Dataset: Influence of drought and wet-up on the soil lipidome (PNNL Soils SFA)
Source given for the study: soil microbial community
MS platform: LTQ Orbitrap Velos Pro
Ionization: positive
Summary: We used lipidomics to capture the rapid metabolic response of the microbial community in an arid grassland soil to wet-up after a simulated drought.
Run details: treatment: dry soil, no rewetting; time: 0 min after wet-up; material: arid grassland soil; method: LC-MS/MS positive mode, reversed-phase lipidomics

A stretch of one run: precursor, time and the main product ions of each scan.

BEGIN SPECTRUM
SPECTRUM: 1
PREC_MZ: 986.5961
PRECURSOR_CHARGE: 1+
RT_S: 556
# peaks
968.7743; 100
483.2887; 45
968.0403; 37
969.7856; 28
928.7672; 13
950.8859; 12
954.7455; 9
918.5978; 8
910.7569; 7
951.8962; 7
927.8309; 6
941.9849; 6
926.4742; 5
950.1503; 5
END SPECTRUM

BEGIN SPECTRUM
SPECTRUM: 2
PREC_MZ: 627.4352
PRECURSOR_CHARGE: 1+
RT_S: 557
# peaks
609.4651; 100
569.3656; 59
610.4727; 21
591.4062; 10
608.7396; 8
559.3397; 8
581.4910; 5
571.3472; 5
503.3920; 4
599.3771; 4
583.4843; 4
582.4146; 4
283.2078; 4
595.4077; 4
END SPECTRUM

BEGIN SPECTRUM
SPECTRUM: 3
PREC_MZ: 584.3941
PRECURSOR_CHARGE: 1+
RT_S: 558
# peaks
566.4901; 100
565.5013; 46
567.4120; 44
516.4216; 27
499.3237; 14
482.4428; 14
515.3875; 9
498.3818; 8
481.3492; 7
379.2718; 7
548.4607; 7
528.3646; 7
500.3933; 6
380.1790; 6
END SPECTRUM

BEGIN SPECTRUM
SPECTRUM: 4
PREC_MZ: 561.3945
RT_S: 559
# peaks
493.3116; 100
543.4670; 45
177.0149; 33
425.3145; 32
303.1717; 22
561.3892; 22
437.2914; 12
369.2160; 12
427.2693; 9
542.4946; 8
505.2771; 7
491.4233; 6
423.3080; 6
475.3060; 5
END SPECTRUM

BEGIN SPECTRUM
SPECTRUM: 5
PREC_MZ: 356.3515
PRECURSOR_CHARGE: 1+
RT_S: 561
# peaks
324.2726; 100
338.2792; 35
295.2664; 27
170.1211; 18
296.1924; 18
339.4013; 14
301.2299; 4
337.3004; 4
314.2675; 4
300.1599; 4
321.2689; 3
280.3246; 3
297.0992; 2
327.7450; 2
END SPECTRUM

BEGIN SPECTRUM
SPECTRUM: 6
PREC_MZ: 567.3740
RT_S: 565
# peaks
375.2157; 100
357.2053; 18
285.1480; 15
359.2211; 14
341.2105; 13
443.2784; 11
291.1585; 7
303.1586; 6
345.2052; 6
135.1167; 6
429.2628; 6
431.2789; 5
273.1481; 5
235.0963; 5
END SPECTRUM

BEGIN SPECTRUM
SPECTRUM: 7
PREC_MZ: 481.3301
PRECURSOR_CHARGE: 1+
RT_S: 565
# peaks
413.2465; 100
463.3912; 28
357.1964; 22
345.1785; 12
273.1344; 12
411.3529; 7
289.1344; 7
425.2895; 4
445.3766; 3
462.4463; 3
341.1818; 3
397.3285; 2
END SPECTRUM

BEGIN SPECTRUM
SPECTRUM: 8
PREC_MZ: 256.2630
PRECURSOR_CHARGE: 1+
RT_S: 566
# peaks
256.2607; 100
116.1311; 81
214.1289; 28
239.1571; 27
74.0929; 24
100.0658; 23
144.0870; 23
163.0887; 19
238.2662; 18
196.2130; 18
221.1487; 18
146.1085; 17
211.1648; 17
220.2573; 12
END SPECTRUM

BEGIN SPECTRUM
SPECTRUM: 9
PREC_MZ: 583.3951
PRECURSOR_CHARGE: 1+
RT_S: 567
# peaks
565.4695; 100
515.3701; 61
564.5386; 27
379.2375; 25
481.4069; 20
566.4620; 17
514.4203; 17
527.3432; 16
378.2631; 13
459.3083; 11
497.4027; 11
547.4340; 11
499.4388; 10
361.2553; 9
END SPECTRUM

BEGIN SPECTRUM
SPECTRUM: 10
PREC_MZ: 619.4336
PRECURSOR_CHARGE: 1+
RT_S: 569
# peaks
493.3854; 100
495.3423; 88
551.3790; 67
601.5300; 31
563.3729; 25
347.2223; 20
415.2544; 19
549.4063; 11
343.1889; 6
583.4568; 5
291.1027; 4
600.8662; 3
483.4279; 3
345.2923; 3
END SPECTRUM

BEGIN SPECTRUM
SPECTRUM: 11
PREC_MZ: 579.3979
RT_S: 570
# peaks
561.4779; 100
511.4079; 67
560.7314; 26
493.4040; 18
477.3714; 14
510.6796; 11
523.3889; 11
535.4557; 10
543.4553; 10
455.3370; 9
443.3359; 8
439.3263; 8
495.4575; 7
375.2338; 7
END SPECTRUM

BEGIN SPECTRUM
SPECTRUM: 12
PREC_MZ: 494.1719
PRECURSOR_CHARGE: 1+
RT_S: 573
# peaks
476.3600; 100
240.1306; 46
466.5070; 24
477.3822; 21
475.5594; 21
458.3690; 11
426.2778; 10
438.3647; 9
459.4066; 8
462.2674; 7
448.4391; 5
474.5330; 5
410.2382; 4
480.1111; 4
END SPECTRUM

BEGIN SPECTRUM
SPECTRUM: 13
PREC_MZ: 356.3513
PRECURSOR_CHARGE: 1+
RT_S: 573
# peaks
356.3473; 100
324.2625; 34
338.2678; 18
339.2055; 9
300.1317; 7
268.0255; 6
296.3166; 4
267.0792; 4
301.0545; 3
299.1644; 3
295.2020; 2
280.2830; 2
235.1060; 2
320.3622; 1
END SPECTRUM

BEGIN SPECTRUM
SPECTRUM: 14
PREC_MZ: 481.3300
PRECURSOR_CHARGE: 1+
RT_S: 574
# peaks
413.2403; 100
463.3774; 33
357.1818; 16
345.1986; 15
273.1125; 11
289.0995; 10
411.3466; 6
425.2772; 4
462.5188; 4
407.3590; 4
445.3784; 3
397.2921; 3
389.3407; 2
341.2171; 2
END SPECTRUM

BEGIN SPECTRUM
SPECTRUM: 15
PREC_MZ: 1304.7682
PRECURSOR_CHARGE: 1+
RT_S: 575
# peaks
1173.8171; 100
1045.6619; 64
1074.5813; 28
927.5099; 24
1286.9790; 19
1173.0839; 16
780.4874; 14
1272.6705; 9
1176.9141; 6
1268.9292; 4
1296.5132; 3
1246.9915; 3
932.4175; 3
914.7004; 2
END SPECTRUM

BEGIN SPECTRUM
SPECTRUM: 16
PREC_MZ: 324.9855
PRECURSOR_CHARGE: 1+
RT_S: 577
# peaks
307.2090; 100
306.3107; 38
289.3065; 28
296.3479; 11
293.3580; 11
255.2551; 10
200.8783; 9
292.2701; 9
95.1228; 9
212.1971; 9
163.1724; 9
171.0998; 8
257.2213; 8
269.1854; 8
END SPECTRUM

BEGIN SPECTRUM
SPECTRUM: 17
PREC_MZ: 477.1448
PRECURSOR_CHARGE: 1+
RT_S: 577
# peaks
459.3742; 100
442.2960; 19
458.3967; 15
441.4472; 14
421.2325; 13
393.2474; 9
409.0410; 9
460.4200; 7
395.1698; 6
449.1555; 5
431.4008; 5
407.3390; 4
440.6946; 4
445.3658; 4
END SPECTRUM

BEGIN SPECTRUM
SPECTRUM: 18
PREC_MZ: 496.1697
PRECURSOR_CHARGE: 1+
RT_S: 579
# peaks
478.4014; 100
479.3334; 37
477.5145; 12
440.3075; 10
428.3694; 8
452.4168; 8
434.3798; 7
451.3622; 7
436.4225; 7
463.9200; 6
461.4834; 5
341.3440; 5
412.4164; 5
460.4091; 5
END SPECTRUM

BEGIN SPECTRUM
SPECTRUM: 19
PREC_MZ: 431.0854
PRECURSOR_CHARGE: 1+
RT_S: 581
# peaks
342.9974; 100
340.9977; 17
342.0282; 12
413.3048; 12
360.9458; 11
END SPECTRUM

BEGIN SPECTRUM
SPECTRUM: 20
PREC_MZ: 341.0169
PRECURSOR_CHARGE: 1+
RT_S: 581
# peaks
324.9698; 100
323.1855; 35
322.2586; 23
267.2452; 15
312.2827; 12
298.3549; 9
280.3048; 8
285.1550; 8
313.2972; 6
308.2842; 6
269.1758; 5
271.1699; 4
291.3284; 4
326.9710; 3
END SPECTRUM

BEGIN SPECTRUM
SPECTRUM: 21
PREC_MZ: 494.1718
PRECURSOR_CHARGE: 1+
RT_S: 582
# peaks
476.3597; 100
240.1127; 50
477.3162; 49
466.4058; 33
445.1881; 13
475.4234; 11
462.5065; 10
459.4047; 9
438.4321; 9
431.3226; 9
433.6599; 8
290.0645; 7
409.3829; 7
478.2830; 7
END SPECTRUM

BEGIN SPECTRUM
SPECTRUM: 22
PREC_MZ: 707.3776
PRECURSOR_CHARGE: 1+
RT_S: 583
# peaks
639.2618; 100
689.4556; 48
619.3526; 43
605.3224; 42
651.3461; 24
583.2928; 15
688.4847; 14
567.3064; 9
571.2687; 8
649.4984; 8
623.4114; 7
581.3505; 7
671.5434; 7
499.2291; 5
END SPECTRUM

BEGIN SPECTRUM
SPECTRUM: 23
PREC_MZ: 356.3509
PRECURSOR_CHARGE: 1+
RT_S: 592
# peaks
324.2851; 100
338.2733; 57
320.3491; 47
339.2618; 19
301.1861; 9
267.2384; 7
300.2116; 6
321.2434; 6
268.2145; 4
285.2192; 4
299.1926; 3
337.2820; 3
314.2455; 3
283.1147; 3
END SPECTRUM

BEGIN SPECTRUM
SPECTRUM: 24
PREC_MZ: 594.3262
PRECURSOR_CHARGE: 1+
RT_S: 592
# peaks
576.2842; 100
215.9559; 24
223.1268; 22
361.2958; 14
379.2481; 11
550.3766; 6
532.4091; 5
577.2969; 5
151.0243; 3
384.1931; 3
187.9937; 3
343.2651; 2
205.1054; 2
END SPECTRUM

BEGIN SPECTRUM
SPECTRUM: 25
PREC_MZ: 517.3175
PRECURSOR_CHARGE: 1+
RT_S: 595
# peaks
499.4090; 100
449.2465; 21
481.2233; 14
461.2872; 12
473.3956; 9
471.2809; 7
457.2316; 7
447.3127; 6
459.4268; 6
429.3043; 6
500.3600; 5
393.2843; 5
475.3447; 4
397.2717; 4
END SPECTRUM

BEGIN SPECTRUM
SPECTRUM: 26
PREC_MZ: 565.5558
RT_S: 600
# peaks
497.3713; 100
441.2415; 34
283.2508; 30
429.2596; 23
547.4140; 22
373.1697; 19
282.2191; 15
284.2414; 13
357.1784; 12
496.7016; 9
479.4380; 6
495.3477; 6
427.2648; 4
481.4480; 4
END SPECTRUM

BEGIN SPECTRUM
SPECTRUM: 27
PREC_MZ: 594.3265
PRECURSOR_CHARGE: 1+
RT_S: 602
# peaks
576.3809; 100
215.9415; 22
575.7654; 21
223.1346; 19
361.3101; 13
379.2651; 9
577.3445; 8
550.4705; 6
558.4990; 4
532.3589; 4
526.3679; 4
151.1248; 3
187.9756; 3
205.1240; 2
END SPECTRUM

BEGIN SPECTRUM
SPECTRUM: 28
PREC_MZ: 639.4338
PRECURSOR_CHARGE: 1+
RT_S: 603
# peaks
621.5074; 100
571.3574; 30
581.3259; 23
620.8411; 20
583.2313; 20
611.3596; 17
551.3941; 16
603.3889; 13
492.3276; 11
622.4927; 10
483.2910; 9
555.3342; 9
537.4054; 7
427.4019; 6
END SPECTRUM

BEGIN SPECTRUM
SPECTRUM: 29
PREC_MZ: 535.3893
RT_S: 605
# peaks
517.3792; 100
176.9630; 63
177.9904; 52
467.3062; 49
178.9783; 20
516.5289; 16
499.3544; 10
479.3368; 10
399.3044; 8
411.2205; 8
343.2270; 7
144.9346; 6
341.1850; 6
461.4478; 5
END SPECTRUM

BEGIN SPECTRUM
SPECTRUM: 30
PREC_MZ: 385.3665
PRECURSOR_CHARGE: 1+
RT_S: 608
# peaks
367.2504; 100
324.3062; 65
353.2434; 28
329.2018; 15
368.2963; 14
317.2123; 14
243.1114; 13
261.1674; 11
349.3246; 9
259.1527; 7
315.3185; 7
301.1176; 7
283.2326; 6
323.3391; 5
END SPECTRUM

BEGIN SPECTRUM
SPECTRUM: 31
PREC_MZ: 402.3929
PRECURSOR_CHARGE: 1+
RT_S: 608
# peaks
384.2936; 100
385.2942; 71
347.1674; 21
385.9222; 9
374.2249; 8
346.2818; 8
343.2202; 7
356.2470; 7
277.1288; 7
393.3033; 6
367.4011; 6
332.3077; 6
334.2798; 5
387.0180; 5
END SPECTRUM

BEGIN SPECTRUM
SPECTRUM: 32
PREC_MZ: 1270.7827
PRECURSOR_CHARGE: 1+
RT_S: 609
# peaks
1139.6466; 100
1252.8691; 75
1045.6565; 68
1040.6985; 34
893.6492; 27
1238.8096; 25
1252.2078; 21
746.5975; 13
1234.7885; 12
1158.0529; 8
1044.9841; 6
1254.0172; 6
1194.7518; 5
1226.3589; 5
END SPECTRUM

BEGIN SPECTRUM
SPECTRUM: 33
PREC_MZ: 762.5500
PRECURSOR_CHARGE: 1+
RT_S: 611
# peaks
482.3806; 100
744.5672; 35
526.4438; 17
492.4177; 11
281.0783; 9
605.5251; 7
478.4078; 6
743.6085; 5
167.0511; 3
508.3932; 3
195.0651; 3
726.6401; 3
745.5360; 3
464.3936; 2
END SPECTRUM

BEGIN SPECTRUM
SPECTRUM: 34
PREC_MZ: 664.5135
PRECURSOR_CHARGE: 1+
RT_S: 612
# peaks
551.4418; 100
608.4355; 95
646.5621; 70
607.5697; 29
550.3983; 28
645.6713; 18
552.4299; 13
596.4957; 12
533.4354; 11
647.5175; 10
245.1115; 9
532.4633; 8
628.6078; 7
359.2289; 6
END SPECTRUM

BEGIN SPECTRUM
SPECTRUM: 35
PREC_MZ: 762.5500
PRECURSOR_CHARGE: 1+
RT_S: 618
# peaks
482.4428; 100
281.1415; 38
744.6359; 27
526.4894; 19
594.4340; 14
195.0994; 14
492.4525; 8
478.4409; 7
605.5636; 5
167.0786; 5
743.5885; 4
508.4533; 3
464.4198; 2
483.4102; 2
END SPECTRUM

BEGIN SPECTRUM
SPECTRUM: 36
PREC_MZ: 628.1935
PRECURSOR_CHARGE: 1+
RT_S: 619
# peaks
610.4643; 100
371.0705; 45
609.4624; 35
583.4374; 26
445.1467; 21
592.6317; 17
593.3470; 17
611.3328; 12
222.9575; 10
355.0550; 8
591.6172; 6
560.4808; 6
572.4510; 6
568.5905; 6
END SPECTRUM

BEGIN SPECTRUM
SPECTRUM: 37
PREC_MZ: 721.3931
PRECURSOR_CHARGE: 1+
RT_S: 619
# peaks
619.3610; 100
653.3909; 89
703.5320; 62
665.3269; 27
702.6606; 20
581.2706; 18
652.7732; 15
637.3749; 15
597.2443; 14
569.2972; 10
513.1861; 9
585.4088; 9
685.5358; 8
663.4478; 6
END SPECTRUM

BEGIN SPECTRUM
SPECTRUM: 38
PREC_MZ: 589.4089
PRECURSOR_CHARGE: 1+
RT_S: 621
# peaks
176.9456; 100
144.9575; 16
571.4429; 14
251.0015; 5
570.4606; 5
409.3441; 4
515.4613; 3
END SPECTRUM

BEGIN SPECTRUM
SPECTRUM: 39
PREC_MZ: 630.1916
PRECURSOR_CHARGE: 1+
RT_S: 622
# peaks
612.4677; 100
373.0924; 31
611.8405; 28
594.8475; 16
371.0498; 15
613.3589; 12
372.0823; 12
447.1489; 11
548.6220; 7
357.1440; 6
602.1271; 6
570.4893; 6
593.3686; 6
595.7920; 5
END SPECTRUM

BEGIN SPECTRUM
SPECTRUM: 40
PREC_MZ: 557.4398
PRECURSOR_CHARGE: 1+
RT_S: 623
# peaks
539.3840; 100
465.3932; 77
483.4201; 42
409.3534; 19
427.3141; 4
391.3662; 4
501.2266; 4
540.4133; 3
521.4241; 2
END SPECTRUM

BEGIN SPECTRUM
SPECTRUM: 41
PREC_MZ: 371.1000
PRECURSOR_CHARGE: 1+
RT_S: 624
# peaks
266.9985; 100
355.0692; 89
285.0089; 75
315.1586; 27
281.0508; 11
149.0446; 5
249.1121; 5
339.0372; 4
299.0612; 4
268.9756; 3
353.1697; 3
193.0496; 3
247.0955; 3
259.0966; 3
END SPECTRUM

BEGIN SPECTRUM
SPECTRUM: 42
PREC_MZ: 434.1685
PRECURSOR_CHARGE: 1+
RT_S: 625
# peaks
237.0788; 100
163.0602; 11
416.2683; 9
416.3600; 6
399.3268; 4
109.1007; 4
95.0851; 3
417.3349; 3
123.1167; 3
167.0699; 2
103.0386; 2
END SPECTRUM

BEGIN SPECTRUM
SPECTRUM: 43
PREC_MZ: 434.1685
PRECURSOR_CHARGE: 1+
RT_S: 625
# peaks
385.0616; 100
417.2480; 32
237.0063; 30
415.2963; 9
398.4890; 3
383.9633; 3
END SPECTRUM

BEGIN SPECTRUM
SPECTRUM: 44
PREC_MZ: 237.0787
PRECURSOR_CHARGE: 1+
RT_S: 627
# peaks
219.0861; 100
194.9746; 31
201.1236; 15
219.7486; 12
149.1335; 11
209.0939; 9
191.1710; 6
181.0609; 6
169.1602; 5
163.0970; 5
123.0935; 5
151.1695; 4
137.0309; 3
END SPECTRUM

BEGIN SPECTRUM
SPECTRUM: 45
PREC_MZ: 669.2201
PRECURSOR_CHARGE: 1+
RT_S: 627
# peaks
132.1019; 100
636.5372; 92
294.1798; 59
95.0856; 56
109.1012; 52
625.0093; 46
658.2279; 43
538.5622; 43
177.0694; 43
181.8047; 43
149.1336; 42
287.2750; 41
377.4543; 40
601.2060; 39
END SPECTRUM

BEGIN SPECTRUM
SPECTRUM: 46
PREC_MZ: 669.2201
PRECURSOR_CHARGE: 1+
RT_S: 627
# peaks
651.5287; 100
650.6158; 59
611.4890; 16
633.5509; 15
601.5084; 8
637.5488; 8
623.4966; 7
610.6188; 7
632.5712; 7
600.7242; 6
636.5800; 6
640.3127; 6
652.5706; 5
641.5070; 5
END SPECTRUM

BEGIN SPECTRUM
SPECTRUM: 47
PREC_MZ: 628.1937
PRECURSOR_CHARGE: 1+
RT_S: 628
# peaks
371.0448; 100
610.4968; 55
445.0981; 38
593.1954; 36
223.0888; 35
609.7863; 25
355.0309; 24
611.3010; 14
592.5407; 7
583.5174; 7
468.4398; 5
207.0005; 5
241.1860; 4
619.4128; 4
END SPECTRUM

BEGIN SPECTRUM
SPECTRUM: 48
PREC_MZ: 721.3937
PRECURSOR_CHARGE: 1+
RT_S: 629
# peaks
653.2937; 100
619.3316; 96
703.5305; 65
665.4236; 23
702.7033; 21
581.2328; 18
637.2557; 13
597.2963; 12
513.3622; 9
635.3957; 9
685.6166; 9
569.2299; 7
585.3218; 7
663.4629; 6
END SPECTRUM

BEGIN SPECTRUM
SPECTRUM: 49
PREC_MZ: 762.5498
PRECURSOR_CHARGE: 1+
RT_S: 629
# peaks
762.5502; 100
195.1376; 35
281.1742; 25
167.1064; 6
115.0750; 4
594.3616; 3
526.4092; 3
482.3835; 2
478.3891; 2
177.1271; 2
151.1477; 1
184.0731; 1
340.2109; 1
109.1009; 1
END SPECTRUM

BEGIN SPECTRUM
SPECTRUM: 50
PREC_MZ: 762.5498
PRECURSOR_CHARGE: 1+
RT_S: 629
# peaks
482.4270; 100
281.0885; 94
744.5980; 92
594.3892; 33
195.0607; 31
743.7661; 26
526.4719; 14
704.6155; 12
745.4868; 12
703.6780; 10
478.4115; 9
694.5595; 9
492.5282; 9
726.6455; 8
END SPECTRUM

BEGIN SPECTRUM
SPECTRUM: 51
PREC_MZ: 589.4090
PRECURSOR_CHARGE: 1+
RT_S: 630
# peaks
176.9710; 100
571.4525; 18
144.9446; 16
570.4938; 6
250.9866; 6
515.3787; 3
531.4641; 3
553.4698; 2
END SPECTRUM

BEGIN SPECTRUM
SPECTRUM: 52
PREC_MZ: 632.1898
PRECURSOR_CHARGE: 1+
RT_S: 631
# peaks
135.1171; 100
387.2679; 65
107.0838; 63
601.2524; 61
619.2239; 59
164.1684; 57
415.1267; 54
END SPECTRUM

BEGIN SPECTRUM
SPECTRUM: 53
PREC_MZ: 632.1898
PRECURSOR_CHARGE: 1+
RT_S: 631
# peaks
614.4650; 100
613.5324; 38
596.3459; 16
564.3917; 13
615.3115; 11
597.2961; 9
373.1013; 8
576.3802; 5
530.5445; 4
623.3076; 4
585.4616; 4
586.5808; 4
569.6110; 4
572.4488; 4
END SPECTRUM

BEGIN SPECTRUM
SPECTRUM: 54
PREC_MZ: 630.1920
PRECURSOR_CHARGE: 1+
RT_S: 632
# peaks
612.5120; 100
595.3203; 20
373.1553; 19
611.6708; 18
567.7504; 9
594.4290; 9
223.1055; 8
613.6454; 8
598.1617; 7
447.2081; 7
586.6041; 6
371.1957; 6
372.1060; 6
224.8428; 6
END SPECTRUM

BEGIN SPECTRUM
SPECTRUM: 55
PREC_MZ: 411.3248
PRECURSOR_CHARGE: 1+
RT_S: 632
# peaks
191.1064; 100
393.3149; 67
411.3272; 65
173.0959; 20
175.1115; 20
215.1427; 11
323.2365; 7
213.1272; 7
269.1898; 4
231.1378; 4
267.1739; 4
135.1165; 4
109.1009; 4
123.1165; 3
END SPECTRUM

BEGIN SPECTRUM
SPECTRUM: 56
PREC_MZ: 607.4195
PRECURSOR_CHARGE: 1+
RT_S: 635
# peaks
589.4989; 100
551.3561; 16
588.7945; 13
539.3870; 11
571.5753; 11
590.4121; 6
549.4167; 5
547.4040; 4
385.4511; 4
575.4258; 3
483.4256; 3
561.6254; 2
471.4126; 2
505.4106; 2
END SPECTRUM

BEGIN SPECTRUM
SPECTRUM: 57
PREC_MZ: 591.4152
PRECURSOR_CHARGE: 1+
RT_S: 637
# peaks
177.0544; 100
178.0577; 54
591.4147; 37
179.0596; 11
145.0282; 6
146.0316; 3
END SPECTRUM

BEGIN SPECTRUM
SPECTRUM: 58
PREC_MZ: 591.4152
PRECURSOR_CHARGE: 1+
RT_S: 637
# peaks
177.0463; 100
178.0016; 45
251.0420; 16
145.0385; 15
591.4232; 14
252.0493; 11
146.0343; 6
516.4138; 6
573.4741; 5
179.0009; 5
572.4854; 4
396.3818; 4
414.3909; 2
END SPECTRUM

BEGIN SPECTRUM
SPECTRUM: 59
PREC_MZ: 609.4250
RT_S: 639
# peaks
591.4788; 100
590.7213; 15
573.3876; 12
551.3515; 12
541.2612; 10
553.3173; 7
592.4409; 6
565.4595; 3
581.4717; 3
567.4593; 3
564.4672; 3
563.4026; 3
577.2616; 3
296.1897; 3
END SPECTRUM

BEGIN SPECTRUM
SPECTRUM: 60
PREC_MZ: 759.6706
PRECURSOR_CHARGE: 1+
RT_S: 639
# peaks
701.6231; 100
683.6592; 42
665.6417; 30
741.5939; 18
646.5594; 5
702.3916; 4
742.5010; 3
740.7206; 3
691.5512; 3
723.6256; 2
END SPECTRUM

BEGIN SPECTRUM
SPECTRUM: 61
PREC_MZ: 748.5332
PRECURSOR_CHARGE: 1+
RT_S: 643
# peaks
730.6080; 100
281.1089; 90
580.4018; 58
195.0458; 30
211.0298; 29
729.7847; 25
267.0915; 18
712.6392; 11
731.5471; 9
690.4037; 9
680.4924; 7
326.2425; 6
713.6705; 5
716.6686; 5
END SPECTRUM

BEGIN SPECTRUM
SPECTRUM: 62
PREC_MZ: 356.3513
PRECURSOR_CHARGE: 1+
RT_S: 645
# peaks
338.2993; 100
324.3534; 22
296.3220; 17
339.3233; 17
300.1977; 9
337.3508; 9
310.3555; 7
312.3880; 7
299.1906; 6
282.1507; 6
235.1007; 5
328.3685; 5
301.1447; 5
320.2734; 4
END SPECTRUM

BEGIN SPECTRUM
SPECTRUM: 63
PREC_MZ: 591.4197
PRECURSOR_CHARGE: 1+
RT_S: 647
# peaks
177.0542; 100
178.0576; 56
591.4146; 19
179.0595; 13
145.0281; 7
146.0314; 3
END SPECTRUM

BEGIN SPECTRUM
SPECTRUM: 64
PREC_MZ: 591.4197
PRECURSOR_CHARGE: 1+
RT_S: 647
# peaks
177.0007; 100
177.9805; 52
144.9534; 17
573.4536; 15
251.0239; 14
178.9594; 12
252.0138; 10
145.9583; 7
572.4829; 5
411.3551; 4
516.4261; 4
574.4171; 4
396.4366; 3
517.4683; 2
END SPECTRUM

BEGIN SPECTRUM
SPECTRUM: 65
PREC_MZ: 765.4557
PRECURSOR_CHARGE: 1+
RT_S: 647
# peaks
176.9878; 100
589.4579; 92
747.6334; 73
311.0478; 31
746.6727; 26
353.0555; 15
641.5043; 13
729.6302; 12
691.4937; 10
590.4100; 7
631.4786; 7
697.5075; 7
707.6135; 7
705.5729; 6
END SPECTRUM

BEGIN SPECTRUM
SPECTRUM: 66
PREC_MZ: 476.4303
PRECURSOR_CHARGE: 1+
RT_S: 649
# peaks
458.3882; 100
459.3365; 48
457.4359; 23
420.2473; 14
441.3934; 12
440.5369; 11
444.2834; 7
431.4134; 6
395.2060; 6
393.2393; 6
421.2982; 6
419.3066; 5
305.2178; 5
313.1183; 5
END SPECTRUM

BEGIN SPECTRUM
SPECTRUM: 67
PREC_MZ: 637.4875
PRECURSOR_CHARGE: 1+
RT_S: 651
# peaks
421.3417; 100
393.3465; 66
185.1645; 16
217.1544; 11
213.1594; 10
439.3524; 6
637.4852; 5
308.2569; 4
326.2684; 4
492.4157; 3
171.1490; 2
95.0852; 2
END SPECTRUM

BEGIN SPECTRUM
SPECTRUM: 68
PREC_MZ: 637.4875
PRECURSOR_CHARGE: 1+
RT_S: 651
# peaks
538.4136; 100
520.3952; 14
619.4524; 14
217.0858; 9
421.3507; 8
330.1904; 8
609.5164; 3
569.4208; 3
213.1064; 2
581.3268; 2
END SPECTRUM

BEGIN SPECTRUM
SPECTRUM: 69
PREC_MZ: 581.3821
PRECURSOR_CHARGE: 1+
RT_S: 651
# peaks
581.3860; 100
359.1841; 69
135.1165; 51
377.1948; 50
291.1581; 42
289.1424; 41
231.1742; 39
355.1900; 36
563.3724; 35
307.1528; 35
389.1949; 34
203.1790; 34
109.1009; 33
305.1381; 33
END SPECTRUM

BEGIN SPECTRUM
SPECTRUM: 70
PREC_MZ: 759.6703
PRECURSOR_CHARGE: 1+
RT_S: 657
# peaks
701.6465; 100
683.6550; 41
665.6150; 29
741.6324; 17
702.4536; 3
723.5662; 3
740.9257; 3
646.5505; 2
END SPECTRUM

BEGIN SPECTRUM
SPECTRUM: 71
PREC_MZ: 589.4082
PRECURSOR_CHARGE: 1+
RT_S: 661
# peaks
176.9574; 100
571.4485; 26
144.9493; 16
251.0110; 12
570.4966; 11
545.3845; 6
515.3207; 4
533.3819; 3
475.2150; 3
553.5614; 3
395.3012; 3
572.4133; 2
END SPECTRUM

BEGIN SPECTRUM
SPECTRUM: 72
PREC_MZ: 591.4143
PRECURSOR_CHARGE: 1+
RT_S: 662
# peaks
177.0542; 100
178.0576; 59
591.4125; 11
179.0593; 11
145.0280; 6
350.2352; 5
109.1009; 3
146.0316; 3
151.0385; 3
573.4360; 3
95.0852; 3
351.2388; 2
195.0642; 2
535.2966; 2
END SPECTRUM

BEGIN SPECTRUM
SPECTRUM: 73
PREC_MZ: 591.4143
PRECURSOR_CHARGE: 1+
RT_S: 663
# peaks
533.3279; 100
573.4538; 35
176.9993; 18
572.4396; 14
177.9785; 8
574.4277; 7
534.0161; 4
546.3958; 4
555.4687; 3
350.2918; 3
144.9546; 3
535.3279; 3
523.4137; 3
411.3551; 2
END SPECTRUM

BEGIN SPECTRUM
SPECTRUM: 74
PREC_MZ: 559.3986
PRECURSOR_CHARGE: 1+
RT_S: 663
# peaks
146.9830; 100
541.4474; 24
221.0185; 10
540.5549; 8
395.3611; 7
491.2863; 7
119.0259; 4
503.4564; 3
523.4448; 3
542.3541; 2
END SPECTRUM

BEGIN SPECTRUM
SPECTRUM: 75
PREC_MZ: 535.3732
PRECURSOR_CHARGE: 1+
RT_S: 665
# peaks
343.1898; 100
411.2522; 25
341.2104; 15
277.1431; 12
467.3122; 8
285.1479; 7
382.3788; 7
342.1776; 6
397.2370; 6
221.0806; 6
535.3723; 5
399.2509; 5
210.1963; 5
393.2413; 4
END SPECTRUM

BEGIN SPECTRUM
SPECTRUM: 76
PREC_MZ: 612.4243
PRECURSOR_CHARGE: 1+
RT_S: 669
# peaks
499.3103; 100
594.5125; 49
411.2950; 37
393.2425; 29
481.3215; 17
365.2564; 15
431.2372; 14
455.3477; 11
367.2830; 9
343.1555; 9
567.4517; 9
347.2289; 8
595.4285; 8
375.3330; 8
END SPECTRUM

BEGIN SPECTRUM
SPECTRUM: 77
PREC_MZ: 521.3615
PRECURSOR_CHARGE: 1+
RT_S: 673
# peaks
453.3020; 100
503.4517; 19
385.2185; 15
397.2251; 11
329.1749; 10
451.3748; 3
465.2995; 3
341.1735; 3
502.6680; 2
END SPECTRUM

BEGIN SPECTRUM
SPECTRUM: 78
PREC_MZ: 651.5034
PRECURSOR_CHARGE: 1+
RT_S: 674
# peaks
552.4617; 100
538.4395; 59
231.1441; 15
633.5032; 15
534.4634; 14
344.2690; 12
421.3804; 12
520.5077; 7
623.5421; 6
551.5054; 5
583.4338; 4
227.1590; 3
439.3242; 3
524.6076; 2
END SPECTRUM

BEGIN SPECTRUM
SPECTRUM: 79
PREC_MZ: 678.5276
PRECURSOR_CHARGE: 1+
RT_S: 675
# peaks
565.4523; 100
660.5694; 44
564.4630; 37
661.5312; 22
245.1609; 14
547.5392; 14
546.4646; 12
659.6704; 11
359.2704; 8
434.4271; 7
433.3342; 6
358.2792; 6
246.2058; 6
620.5048; 6
END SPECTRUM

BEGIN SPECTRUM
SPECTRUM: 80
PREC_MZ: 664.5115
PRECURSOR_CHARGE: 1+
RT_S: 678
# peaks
565.5090; 100
646.6294; 86
608.4809; 85
645.7598; 29
564.5289; 27
607.5398; 21
547.5215; 16
551.5252; 13
552.4556; 12
628.5699; 9
647.5992; 9
217.1808; 8
546.4975; 7
448.4167; 7
END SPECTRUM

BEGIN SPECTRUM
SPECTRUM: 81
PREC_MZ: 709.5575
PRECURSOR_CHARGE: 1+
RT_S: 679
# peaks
691.5220; 100
651.4973; 59
690.5404; 27
664.5139; 16
673.5261; 15
565.3082; 13
641.3688; 9
692.4965; 8
663.5499; 7
650.8466; 7
653.4141; 6
677.5204; 6
633.5430; 5
665.5867; 4
END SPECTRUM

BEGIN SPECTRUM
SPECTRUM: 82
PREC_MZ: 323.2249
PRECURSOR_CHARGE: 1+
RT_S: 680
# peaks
305.2351; 100
287.2923; 13
277.2836; 9
304.2426; 6
151.1799; 6
221.2242; 5
263.2360; 5
265.2294; 5
137.1261; 5
267.1852; 5
281.2886; 4
125.0440; 4
247.2191; 4
241.2667; 4
END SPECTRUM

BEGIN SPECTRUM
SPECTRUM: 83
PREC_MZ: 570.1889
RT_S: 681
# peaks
521.1909; 100
552.4930; 43
373.1028; 26
551.4648; 23
520.5323; 10
371.0557; 9
332.2649; 6
372.1450; 5
325.2364; 4
502.4397; 4
525.4711; 4
534.4218; 3
501.4857; 3
553.4741; 3
END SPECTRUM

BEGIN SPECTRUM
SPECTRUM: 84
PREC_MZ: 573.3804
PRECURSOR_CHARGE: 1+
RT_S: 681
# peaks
555.4520; 100
554.4465; 63
537.4751; 16
524.1429; 9
505.3581; 9
515.4311; 9
369.0670; 8
556.3730; 7
176.9503; 6
504.3085; 5
536.5233; 5
353.2474; 5
327.2605; 4
517.3868; 4
END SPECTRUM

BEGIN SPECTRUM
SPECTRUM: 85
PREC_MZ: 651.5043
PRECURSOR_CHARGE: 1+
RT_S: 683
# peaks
538.4956; 100
552.4355; 51
231.1419; 16
520.4402; 15
344.2489; 12
633.5600; 12
421.3639; 12
537.8793; 11
534.4641; 7
623.5956; 5
439.3570; 3
583.4267; 3
213.1320; 2
END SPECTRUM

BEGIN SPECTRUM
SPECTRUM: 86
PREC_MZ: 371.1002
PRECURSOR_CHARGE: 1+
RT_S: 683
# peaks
266.9985; 100
355.0692; 90
285.0088; 75
281.0503; 13
325.3282; 8
149.0446; 7
315.1570; 6
339.0380; 5
299.0610; 4
247.0959; 3
268.9779; 2
END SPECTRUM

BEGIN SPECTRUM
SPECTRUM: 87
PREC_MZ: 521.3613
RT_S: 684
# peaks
453.2740; 100
504.9921; 50
503.4305; 25
283.0320; 13
385.2479; 13
329.1555; 9
280.9990; 9
397.2086; 9
282.0234; 6
341.1706; 5
263.0778; 4
465.4213; 4
502.6576; 3
451.3141; 3
END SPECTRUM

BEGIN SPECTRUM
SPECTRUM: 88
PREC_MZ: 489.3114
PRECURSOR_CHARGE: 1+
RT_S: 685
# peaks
433.2493; 100
489.3121; 81
377.1870; 10
END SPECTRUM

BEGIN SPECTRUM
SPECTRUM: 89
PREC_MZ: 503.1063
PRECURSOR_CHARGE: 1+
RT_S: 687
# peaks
281.0504; 100
149.0446; 63
147.0654; 53
415.0357; 44
299.0611; 37
326.9651; 37
221.0840; 27
341.0172; 26
344.9757; 23
359.0275; 8
239.0941; 5
167.0550; 4
END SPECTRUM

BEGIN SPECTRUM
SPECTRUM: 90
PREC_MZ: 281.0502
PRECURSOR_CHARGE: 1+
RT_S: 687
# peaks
263.1344; 100
245.1767; 27
264.1920; 18
225.0028; 15
246.2544; 6
281.0518; 4
221.1974; 3
237.2225; 3
165.1969; 3
156.1481; 2
235.1859; 2
195.2170; 2
238.2232; 2
137.1589; 2
END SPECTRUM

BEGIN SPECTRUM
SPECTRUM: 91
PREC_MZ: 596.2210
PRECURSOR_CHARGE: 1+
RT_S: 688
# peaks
519.0854; 100
371.0268; 47
578.4387; 42
577.4227; 28
579.4794; 8
503.1292; 7
354.9784; 6
560.4513; 4
281.0321; 4
445.1806; 3
528.3439; 3
297.0276; 2
END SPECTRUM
